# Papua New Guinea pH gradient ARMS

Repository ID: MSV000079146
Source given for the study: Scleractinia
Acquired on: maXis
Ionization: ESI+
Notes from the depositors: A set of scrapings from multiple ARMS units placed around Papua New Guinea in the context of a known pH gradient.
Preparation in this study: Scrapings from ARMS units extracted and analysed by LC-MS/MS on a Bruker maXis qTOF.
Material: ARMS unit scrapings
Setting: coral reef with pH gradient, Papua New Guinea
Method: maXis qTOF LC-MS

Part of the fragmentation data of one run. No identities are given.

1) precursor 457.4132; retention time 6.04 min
INTENSE (over 40%)	116.0700 / 158.0792 / 380.3166 / 398.3268
MODERATE (10 to 40%)	112.0752 / 175.1455 / 282.2773 / 381.3219 / 399.3302
FAINT (up to 10%)	97.1027 / 107.0849 / 114.0529 / 114.0980 / 116.0918 / 117.0540 / 117.0737 / 142.0510 / 159.0820 / 173.1645 / 195.1108 / 217.1485 / 247.2418 / 259.1622 / 265.2456 / 284.1008 / 304.2686 / 308.2915 / 336.3271 / 354.3367 / 362.2968 / 380.3678 / 381.1111 / 382.3160 / 399.2550 / 400.3296 / 439.3877

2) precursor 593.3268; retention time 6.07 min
INTENSE (over 40%)	473.2643 / 531.2476 / 532.2469 / 533.2833
MODERATE (10 to 40%)	104.1075 / 107.9680 / 145.0984 / 146.9801 / 147.1191 / 166.9100 / 178.1359 / 190.0700 / 213.1275 / 218.0101 / 219.1665 / 241.1933 / 249.0482 / 258.8766 / 283.0145 / 288.9198 / 343.1814 / 347.2160 / 375.1852 / 378.1866 / 389.0580 / 456.2837 / 474.2743 / 483.1444 / 488.2190 / 495.3246 / 532.3287 / 534.2921 / 591.3521
FAINT (up to 10%)	105.1107 / 119.0822 / 219.0958

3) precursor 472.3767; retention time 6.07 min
INTENSE (over 40%)	236.1475 / 299.2574 / 311.2602
MODERATE (10 to 40%)	97.1038 / 135.1142 / 137.0595 / 139.0051 / 144.0977 / 149.0930 / 155.0095 / 159.0596 / 171.1195 / 177.1757 / 182.9493 / 191.1691 / 204.1247 / 214.9181 / 236.1815 / 254.0798 / 254.2004 / 259.0592 / 289.1341 / 301.0895 / 301.1137 / 311.1385 / 313.2871 / 334.2007 / 339.1690 / 351.1689 / 351.6875 / 353.1371 / 368.0951 / 385.1814 / 405.2152 / 419.0406 / 455.3478

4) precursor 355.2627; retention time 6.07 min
INTENSE (over 40%)	100.1105 / 146.1169 / 158.1155
MODERATE (10 to 40%)	102.0553 / 102.0745 / 130.1212 / 135.1142 / 147.1167 / 161.0992 / 175.1428 / 219.0988 / 226.1421 / 285.2588
FAINT (up to 10%)	95.0828 / 108.0321 / 112.8484 / 113.0917 / 121.1018 / 149.1003 / 159.1195 / 163.1060 / 171.1117 / 173.1510 / 175.1128 / 176.0753 / 180.0723 / 183.0758 / 187.1156 / 209.1195 / 213.1710 / 215.1399 / 236.9682 / 269.1401 / 280.2090 / 297.0660 / 343.1925

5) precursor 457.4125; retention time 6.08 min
INTENSE (over 40%)	116.0333 / 116.0708 / 135.1188 / 158.0774 / 238.2474 / 284.0970 / 380.3153 / 398.3234 / 399.3285 / 428.2985
MODERATE (10 to 40%)	107.9701 / 117.0668 / 143.9953 / 147.1104 / 159.0822 / 173.0803 / 175.1411 / 212.9445 / 228.9762 / 235.9735 / 241.0387 / 241.1902 / 255.0642 / 277.1425 / 293.1752 / 316.1080 / 326.1041 / 334.3026 / 337.1140 / 354.3574 / 355.6774 / 398.3815 / 425.2847 / 436.3429 / 439.1410 / 452.2793

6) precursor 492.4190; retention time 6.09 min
INTENSE (over 40%)	404.3508 / 474.3933
MODERATE (10 to 40%)	98.1047 / 107.9722 / 109.1022 / 121.1042 / 125.1340 / 144.0981 / 150.1350 / 151.1145 / 184.0744 / 184.1682 / 188.1489 / 196.1651 / 200.9978 / 210.1044 / 219.2041 / 236.1527 / 297.1692 / 308.2544 / 311.2527 / 312.2666 / 313.2789 / 346.0117 / 347.6759 / 349.1937 / 357.2182 / 386.3337 / 405.3525 / 406.3598 / 419.1346 / 421.2315 / 431.2447 / 456.3835 / 475.3986
FAINT (up to 10%)	139.1061

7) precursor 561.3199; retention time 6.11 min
INTENSE (over 40%)	140.0680 / 158.9596 / 184.0776 / 242.0013 / 248.0417 / 277.1399 / 281.1600 / 292.9239 / 303.1173 / 313.1928 / 343.0533 / 347.6653 / 351.1213 / 354.1710 / 357.1963 / 362.2013 / 377.3017 / 382.3712 / 399.0104 / 399.2477 / 401.2358 / 414.7545 / 434.3507 / 440.8830 / 495.1709 / 527.2031 / 529.2085 / 537.2878 / 559.8099
MODERATE (10 to 40%)	187.0779 / 259.0695 / 261.1526 / 270.9919 / 358.9173 / 501.2924 / 524.3164

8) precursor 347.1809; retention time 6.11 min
INTENSE (over 40%)	147.0310 / 150.0977 / 156.0335 / 157.0384 / 191.0416 / 201.0090 / 203.0236 / 228.0578 / 228.1373 / 266.1437 / 293.0551 / 294.0627 / 311.0647 / 328.2861
MODERATE (10 to 40%)	91.0667 / 97.0296 / 111.0463 / 113.0602 / 119.0834 / 124.9918 / 130.9998 / 131.0897 / 132.9877 / 135.0798 / 147.1170 / 149.0156 / 155.1040 / 184.1172 / 204.1138 / 210.0449 / 215.1442 / 230.1377 / 237.0423 / 275.1526 / 282.1721 / 338.1718

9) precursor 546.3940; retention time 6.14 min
INTENSE (over 40%)	184.0719
MODERATE (10 to 40%)	104.1109 / 144.1051 / 162.1136 / 198.1467 / 207.1011 / 214.9151 / 215.1369 / 236.1475 / 239.1298 / 244.1284 / 258.1182 / 280.1790 / 280.9323 / 282.1612 / 282.1846 / 285.2150 / 301.3242 / 309.1266 / 345.1492 / 360.2674 / 397.1469 / 397.4841 / 399.2438 / 409.2030 / 424.1731 / 425.2066 / 425.2599 / 433.0812 / 441.3000 / 485.2857 / 487.3322 / 503.2356 / 513.2048 / 528.3763 / 544.3397

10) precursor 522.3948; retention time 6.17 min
INTENSE (over 40%)	98.9860 / 137.0569 / 141.0605 / 165.1272 / 171.0850 / 184.0702 / 221.0791 / 226.8931 / 232.1575 / 236.1467 / 238.8859 / 242.9108 / 255.1236 / 265.1284 / 283.0134 / 289.1533 / 317.1125 / 320.1927 / 322.8477 / 325.2230 / 327.0416 / 342.2885 / 372.1869 / 390.7109 / 405.1736 / 417.1793 / 421.2008 / 433.1916 / 441.2648 / 449.2818 / 455.2140 / 465.2403 / 466.8386 / 490.3964 / 505.2731 / 518.3195

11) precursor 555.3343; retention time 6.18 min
INTENSE (over 40%)	289.1504
MODERATE (10 to 40%)	233.0883 / 290.1524 / 307.1613
FAINT (up to 10%)	177.0256 / 195.0429 / 234.0901 / 251.1014 / 291.1547

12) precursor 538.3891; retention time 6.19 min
INTENSE (over 40%)	104.1058
MODERATE (10 to 40%)	104.0439 / 105.1103 / 117.0706 / 124.0294 / 132.0994 / 133.1085 / 137.0149 / 144.0592 / 172.9356 / 194.9290 / 203.1072 / 269.1999 / 274.1544 / 290.1558 / 297.1163 / 302.2290 / 307.2701 / 327.1407 / 336.2545 / 338.9825 / 341.1773 / 350.1240 / 371.1546 / 387.2214 / 431.1833 / 435.1156 / 438.1597 / 452.1632 / 468.2284 / 487.2062 / 497.3602 / 536.2607 / 536.3260 / 536.3667
FAINT (up to 10%)	146.1160

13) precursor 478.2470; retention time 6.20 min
INTENSE (over 40%)	104.1090 / 131.0025 / 167.9990 / 168.0755 / 202.9911 / 220.9344 / 223.1378 / 236.2176 / 244.9129 / 270.0675 / 282.0671 / 285.1069 / 294.2455 / 320.1754 / 330.1555 / 338.1958 / 339.2914 / 357.1702 / 359.1947 / 363.2040 / 365.1942 / 379.1539 / 386.2123 / 393.1662 / 398.6945 / 416.2455 / 433.2419 / 436.1590 / 437.1071 / 442.2583 / 442.3949 / 452.2176 / 453.0235 / 475.2921 / 476.2215 / 476.3300

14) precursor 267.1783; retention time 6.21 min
INTENSE (over 40%)	98.9842
MODERATE (10 to 40%)	130.9968 / 155.1042
FAINT (up to 10%)	57.9291 / 83.9470 / 95.0806 / 100.9854 / 101.9557 / 102.9265 / 104.1076 / 105.0697 / 109.0998 / 112.9922 / 113.0957 / 118.9170 / 119.0776 / 126.9994 / 132.0798 / 134.9358 / 136.9266 / 137.0920 / 140.9780 / 141.1261 / 145.1100 / 149.0105 / 149.0538 / 152.9987 / 154.9397 / 155.1423 / 156.1137 / 163.1412 / 178.9972 / 182.0455 / 188.9682 / 196.0368 / 230.0430

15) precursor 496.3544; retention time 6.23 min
INTENSE (over 40%)	184.0717
MODERATE (10 to 40%)	104.1062 / 478.3316
FAINT (up to 10%)	95.0866 / 100.1162 / 105.1087 / 124.9996 / 144.0993 / 150.0910 / 162.1238 / 165.0907 / 181.0992 / 199.0289 / 229.0966 / 235.0542 / 236.1481 / 253.0973 / 258.1106 / 272.1096 / 301.2518 / 313.2684 / 314.2688 / 315.2769 / 325.2708 / 335.1801 / 337.2716 / 338.2770 / 369.0770 / 407.2677 / 417.2702 / 419.2542 / 429.2256 / 460.2244 / 461.2967 / 478.2703 / 480.3663

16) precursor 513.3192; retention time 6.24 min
INTENSE (over 40%)	90.9791 / 102.0564 / 118.0529 / 124.9981 / 173.1248 / 197.0668 / 215.1486 / 226.9509 / 231.1405 / 242.2824 / 254.2099 / 257.2397 / 269.2086 / 289.1509 / 294.9567 / 307.1143 / 308.9901 / 317.0038 / 333.0846 / 343.0413 / 365.2444 / 367.2059 / 385.1813 / 393.2262 / 411.1943 / 411.2266 / 416.7378 / 430.8641 / 457.2704 / 467.0122 / 495.3068 / 497.3198 / 510.3904 / 511.3473
MODERATE (10 to 40%)	229.1147 / 247.0547

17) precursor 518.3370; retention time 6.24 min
INTENSE (over 40%)	104.1081 / 184.0715 / 191.0233 / 247.2424 / 248.2424 / 336.2485 / 417.2880 / 459.2491 / 516.3358
MODERATE (10 to 40%)	100.1115 / 105.0706 / 119.0844 / 139.1059 / 139.1506 / 146.9787 / 149.0808 / 158.8964 / 169.0224 / 183.1135 / 188.0969 / 208.0273 / 236.1494 / 236.1738 / 266.9211 / 297.1723 / 307.0620 / 314.2635 / 319.2152 / 339.2810 / 369.1535 / 382.1601 / 434.2915 / 457.2674 / 461.2625 / 501.2898 / 515.3171

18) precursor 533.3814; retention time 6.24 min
INTENSE (over 40%)	104.1080 / 133.1021 / 139.0285 / 168.0845 / 179.1440 / 194.9325 / 236.1692 / 239.0960 / 242.2762 / 243.9333 / 249.0325 / 255.1214 / 262.9225 / 277.0497 / 279.0242 / 289.1408 / 298.9074 / 308.2594 / 336.2551 / 366.0208 / 384.1352 / 397.2026 / 398.2066 / 401.0194 / 401.3104 / 404.3542 / 411.1297 / 425.1656 / 429.1943 / 433.0564 / 447.1177 / 471.2842 / 472.7110 / 478.2137 / 500.2934 / 503.3071

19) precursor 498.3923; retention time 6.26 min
INTENSE (over 40%)	104.1068 / 184.0719 / 236.1472
MODERATE (10 to 40%)	100.1173 / 107.0536 / 147.1163 / 171.0280 / 171.1008 / 185.0802 / 190.1271 / 216.0920 / 226.9353 / 232.9590 / 235.1176 / 238.9539 / 243.9824 / 263.1749 / 263.2298 / 286.8738 / 291.2217 / 302.1221 / 309.1223 / 313.2780 / 340.8948 / 350.2474 / 352.0711 / 355.3837 / 365.1750 / 374.7102 / 420.2462 / 439.3153 / 450.2404 / 478.3213 / 481.2420 / 483.3444 / 496.3914

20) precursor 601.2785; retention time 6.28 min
INTENSE (over 40%)	262.9178 / 336.2474
MODERATE (10 to 40%)	171.0769 / 185.0430 / 213.1262 / 220.9395 / 222.1570 / 243.0158 / 261.0957 / 283.0094 / 288.9853 / 296.2690 / 307.0045 / 313.2675 / 321.0259 / 337.2473 / 339.2763 / 343.0266 / 344.0057 / 345.1990 / 356.9939 / 376.2786 / 390.1241 / 395.2076 / 399.1422 / 423.3145 / 427.2628 / 430.8906 / 434.1936 / 437.2304 / 459.2574 / 479.2734 / 521.2949 / 523.2734 / 559.2214 / 599.2335

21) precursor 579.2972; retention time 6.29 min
INTENSE (over 40%)	353.2633
MODERATE (10 to 40%)	100.1249 / 104.1064 / 115.0379 / 119.0490 / 121.0989 / 146.9706 / 149.0205 / 150.0243 / 167.0196 / 184.0670 / 189.0824 / 223.1311 / 230.9866 / 232.9278 / 268.9850 / 290.1553 / 304.9957 / 317.2253 / 318.1014 / 336.2613 / 341.1068 / 352.2489 / 353.3632 / 354.2670 / 367.0589 / 404.2238 / 445.2654 / 452.3655 / 469.9085 / 474.7225 / 493.4056 / 513.2932 / 521.2768 / 522.2786 / 577.4051

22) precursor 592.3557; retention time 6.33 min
INTENSE (over 40%)	104.1064 / 282.9771 / 533.2633
MODERATE (10 to 40%)	105.0719 / 105.1086 / 143.0773 / 161.0915 / 187.1427 / 237.1151 / 264.9730 / 287.0901 / 287.1576 / 290.1467 / 295.1854 / 321.1881 / 331.2201 / 332.8847 / 347.1857 / 357.1463 / 369.2391 / 375.0281 / 387.2393 / 387.2932 / 405.2310 / 434.2623 / 445.2552 / 455.0769 / 455.2509 / 471.3272 / 475.2109 / 475.2716 / 534.2681 / 535.2780 / 559.2209 / 571.2425 / 579.2856

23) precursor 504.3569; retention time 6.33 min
INTENSE (over 40%)	445.2683
MODERATE (10 to 40%)	99.0807 / 104.1032 / 168.0973 / 173.0200 / 188.0504 / 313.1319 / 313.2704 / 389.7057 / 442.7599 / 446.2763 / 489.3011 / 502.3170
FAINT (up to 10%)	109.1021 / 159.1072 / 163.9687 / 181.0134 / 183.1188 / 194.9998 / 213.1302 / 219.2106 / 252.1324 / 258.2013 / 259.0879 / 311.2541 / 312.2592 / 336.2374 / 337.2125 / 402.2358 / 427.7465 / 435.2790 / 438.2277 / 447.2545 / 457.1298 / 459.2530 / 501.3989

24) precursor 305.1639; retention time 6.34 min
INTENSE (over 40%)	182.0921 / 184.0699 / 223.1144
MODERATE (10 to 40%)	109.0937 / 112.9985 / 121.9705 / 123.0764 / 125.9879 / 135.0794 / 135.1210 / 157.0977 / 158.0371 / 161.0965 / 161.1243 / 162.9433 / 167.0668 / 172.1232 / 180.9599 / 181.1179 / 182.0350 / 183.0972 / 185.0576 / 192.0009 / 198.9683 / 212.2358 / 224.1353 / 228.9851 / 229.1977 / 231.9066 / 236.1110 / 237.1189 / 251.1159 / 253.1289 / 267.1292 / 275.2015 / 276.9005

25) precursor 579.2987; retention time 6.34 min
INTENSE (over 40%)	353.2653
MODERATE (10 to 40%)	230.9938 / 249.0025 / 354.2674
FAINT (up to 10%)	149.0195 / 212.9807 / 250.0045 / 341.0495 / 353.3175 / 355.2683 / 395.2739 / 396.2761 / 445.2900 / 481.3264 / 561.2938

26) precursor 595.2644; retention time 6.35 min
INTENSE (over 40%)	264.9647 / 282.9764 / 295.1939 / 300.9877
MODERATE (10 to 40%)	104.1077 / 130.0499 / 130.9980 / 152.9868 / 179.0293 / 183.9923 / 189.1244 / 199.0777 / 213.1330 / 226.9587 / 229.9467 / 232.1217 / 284.9932 / 298.9106 / 313.2143 / 314.2138 / 331.2100 / 369.2301 / 375.0198 / 387.2430 / 388.2429 / 398.2459 / 465.2900 / 467.2827 / 495.0052 / 514.3051 / 530.7917 / 533.2598 / 536.3359 / 538.2181 / 559.2276 / 569.4883

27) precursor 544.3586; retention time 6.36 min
INTENSE (over 40%)	104.1061 / 184.0725 / 485.2619 / 486.2660
MODERATE (10 to 40%)	114.0523 / 146.9821 / 158.9677 / 171.1349 / 185.0791 / 236.1465 / 240.9643 / 273.9113 / 307.1524 / 314.1433 / 340.3002 / 347.2374 / 348.2369 / 359.1498 / 387.6769 / 427.3429 / 429.2087 / 435.8103 / 441.2492 / 457.3013 / 458.2910 / 481.2340 / 484.2599 / 511.4070 / 528.3449 / 542.3818 / 544.3505
FAINT (up to 10%)	164.9870 / 200.9466 / 337.1794 / 467.2569 / 523.2031

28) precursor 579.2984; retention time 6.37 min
INTENSE (over 40%)	353.2636
MODERATE (10 to 40%)	230.9921 / 249.0022 / 354.2683
FAINT (up to 10%)	146.9668 / 149.0200 / 212.9811 / 250.9983 / 341.0468 / 355.2679 / 395.2826 / 445.2977 / 446.2947 / 481.3049 / 561.2767

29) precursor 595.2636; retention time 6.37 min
INTENSE (over 40%)	119.0821 / 132.9849 / 182.9900 / 249.1453 / 264.9693 / 282.9831 / 300.9908 / 314.2095 / 324.0942 / 324.9008 / 362.1924 / 369.2281 / 397.2179 / 467.1967 / 470.8301 / 535.2197 / 542.1173 / 577.2316
MODERATE (10 to 40%)	142.9343 / 221.0796 / 223.1410 / 233.1112 / 236.1353 / 305.9989 / 306.9257 / 313.2831 / 343.0446 / 370.2268 / 373.2367 / 387.2468 / 412.3084 / 466.9257 / 476.2263 / 489.2963 / 549.2956 / 593.3765

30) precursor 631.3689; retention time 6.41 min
INTENSE (over 40%)	542.3068 / 563.3080 / 593.3105
MODERATE (10 to 40%)	131.0871 / 199.1145 / 226.9540 / 246.1422 / 248.2230 / 250.1552 / 264.8671 / 279.2007 / 288.9177 / 301.1681 / 309.9006 / 315.1570 / 319.0270 / 332.1701 / 336.2532 / 338.2223 / 347.2603 / 363.2543 / 376.2425 / 377.2352 / 405.2434 / 450.8543 / 465.7919 / 488.8351 / 492.3219 / 501.8307 / 510.2614 / 515.1323 / 533.2921 / 543.3062 / 558.3076 / 564.3234 / 571.2669

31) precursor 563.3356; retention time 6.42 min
INTENSE (over 40%)	104.1088 / 132.0993 / 416.1004 / 445.2825 / 503.9551 / 517.2484 / 561.3370
MODERATE (10 to 40%)	143.0800 / 181.1234 / 184.0682 / 193.0837 / 220.9363 / 223.0968 / 251.2423 / 253.1196 / 262.1436 / 267.1165 / 276.1198 / 288.9197 / 303.2034 / 333.1575 / 343.1300 / 362.1665 / 376.2617 / 393.3370 / 440.2722 / 443.2715 / 451.2812 / 469.2172 / 495.3205 / 503.8256 / 505.8915 / 542.4010 / 543.3145 / 556.3109 / 559.9971

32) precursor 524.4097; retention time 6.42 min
INTENSE (over 40%)	184.0734
MODERATE (10 to 40%)	118.1222 / 125.1295 / 131.0871 / 135.1142 / 140.0677 / 140.1031 / 144.1035 / 145.0481 / 151.1144 / 154.0892 / 155.0665 / 173.0751 / 175.0786 / 187.1472 / 201.0344 / 205.0956 / 213.1305 / 229.2022 / 230.0769 / 236.1579 / 237.1491 / 252.8980 / 258.1728 / 295.1518 / 340.2017 / 346.1263 / 366.8210 / 396.2672 / 404.3145 / 407.1045 / 407.2231 / 407.2852 / 462.2330 / 485.1985 / 522.3632

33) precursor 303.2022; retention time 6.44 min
INTENSE (over 40%)	167.0691 / 182.0923
MODERATE (10 to 40%)	122.0710 / 139.0738 / 154.0975 / 181.0827
FAINT (up to 10%)	93.0666 / 94.0757 / 111.0775 / 115.0367 / 135.0449 / 142.0770 / 145.0960 / 149.0081 / 149.0573 / 150.0689 / 153.0596 / 153.0875 / 154.0620 / 161.0942 / 162.0403 / 167.1025 / 168.0782 / 169.0769 / 180.0670 / 183.0625 / 183.0954 / 203.1025 / 209.1069 / 217.1208 / 223.1115 / 226.9181 / 237.1140 / 243.1011 / 246.1548 / 284.9095

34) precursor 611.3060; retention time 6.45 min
INTENSE (over 40%)	538.2634 / 567.2999 / 568.3007
MODERATE (10 to 40%)	156.0992 / 173.0710 / 195.1411 / 205.1611 / 221.1452 / 245.1566 / 287.1613 / 292.1846 / 308.1479 / 310.9105 / 347.2187 / 366.1125 / 424.2596 / 425.2522 / 437.2748 / 465.2224 / 466.2438 / 492.3297 / 495.2851 / 503.8614 / 516.2803 / 521.3245 / 537.2448 / 538.3396 / 539.2601 / 551.2687 / 565.3412 / 566.3024 / 567.3825 / 569.2977 / 580.2565 / 594.1919 / 609.3310

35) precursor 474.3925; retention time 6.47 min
INTENSE (over 40%)	236.1479
MODERATE (10 to 40%)	144.1003 / 237.1480 / 456.3665
FAINT (up to 10%)	113.0581 / 118.9696 / 119.0434 / 133.1047 / 146.1097 / 149.1346 / 158.9645 / 161.0919 / 163.1114 / 166.1270 / 173.0773 / 200.1299 / 200.9529 / 214.1023 / 224.9052 / 224.9351 / 226.1246 / 236.1919 / 238.1523 / 238.9058 / 257.0679 / 287.0774 / 291.0974 / 313.2807 / 337.6521 / 347.0976 / 362.3034 / 364.1544 / 416.2919 / 446.2942 / 450.2593 / 454.2378

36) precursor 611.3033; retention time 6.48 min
INTENSE (over 40%)	465.2203 / 567.2954
MODERATE (10 to 40%)	149.0929 / 157.1027 / 181.1179 / 183.1080 / 184.0680 / 196.1347 / 229.0935 / 256.9524 / 289.1542 / 295.0933 / 311.1523 / 323.2208 / 361.8897 / 363.0984 / 367.1790 / 371.2288 / 374.1796 / 384.1740 / 421.1452 / 433.8766 / 461.2239 / 503.8831 / 538.2657 / 539.2709 / 540.2733 / 551.2613 / 565.2643 / 568.2850 / 568.8002 / 569.3271 / 570.2060 / 575.3931 / 579.2639 / 609.2762

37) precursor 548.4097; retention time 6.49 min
INTENSE (over 40%)	119.0843 / 145.0983 / 156.0470 / 184.0736 / 210.1481 / 224.1233 / 236.1514 / 267.1714 / 289.1136 / 303.0021 / 307.8646 / 310.9944 / 341.1895 / 341.2152 / 347.1746 / 367.1829 / 368.1750 / 371.1789 / 377.2039 / 382.1638 / 393.2142 / 396.8772 / 408.1930 / 409.1385 / 412.1794 / 414.1414 / 417.1765 / 419.2278 / 437.2119 / 444.1765 / 452.1690 / 461.1598 / 464.9113 / 467.2185 / 490.1688 / 546.3909

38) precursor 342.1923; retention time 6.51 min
INTENSE (over 40%)	112.1100 / 140.1046
MODERATE (10 to 40%)	96.0807 / 105.0728 / 107.0884 / 113.1147 / 114.0522 / 119.0820 / 121.1009 / 122.1044 / 133.0743 / 136.1220 / 140.9567 / 143.0175 / 145.0213 / 146.1018 / 154.9274 / 156.0565 / 158.1177 / 158.9251 / 159.0820 / 176.0987 / 185.0925 / 204.1413 / 209.1622 / 210.0727 / 224.1706 / 225.1461 / 244.8755 / 261.1256 / 278.2065 / 286.0789 / 296.3009 / 297.9991 / 322.1763 / 326.2400

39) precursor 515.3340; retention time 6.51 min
INTENSE (over 40%)	57.0870 / 104.1070 / 107.9657 / 132.0958 / 144.9327 / 158.9652 / 163.1463 / 173.1375 / 175.9535 / 176.0368 / 184.0785 / 185.0410 / 193.0500 / 195.1044 / 200.1516 / 203.0515 / 217.1554 / 236.1473 / 279.1267 / 311.1623 / 350.3593 / 359.2324 / 362.1731 / 364.1757 / 381.2028 / 391.2861 / 393.2806 / 396.0800 / 405.0660 / 409.2747 / 411.1773 / 448.2158 / 479.2927 / 512.4017 / 513.3391
MODERATE (10 to 40%)	432.8650

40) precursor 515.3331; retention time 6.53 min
INTENSE (over 40%)	117.0728 / 135.1137 / 146.9786 / 158.9586 / 172.0130 / 184.0699 / 187.1067 / 208.1701 / 215.1041 / 220.9341 / 228.9061 / 235.1357 / 259.0747 / 285.2074 / 321.1372 / 322.2080 / 324.8822 / 335.2081 / 336.2291 / 347.2218 / 353.2668 / 376.9091 / 410.3055 / 416.2165 / 454.0741 / 463.2849 / 513.3292
MODERATE (10 to 40%)	121.0619 / 245.9539 / 252.1478 / 291.1739 / 357.1678 / 389.2215 / 472.3201 / 496.2845 / 509.4319
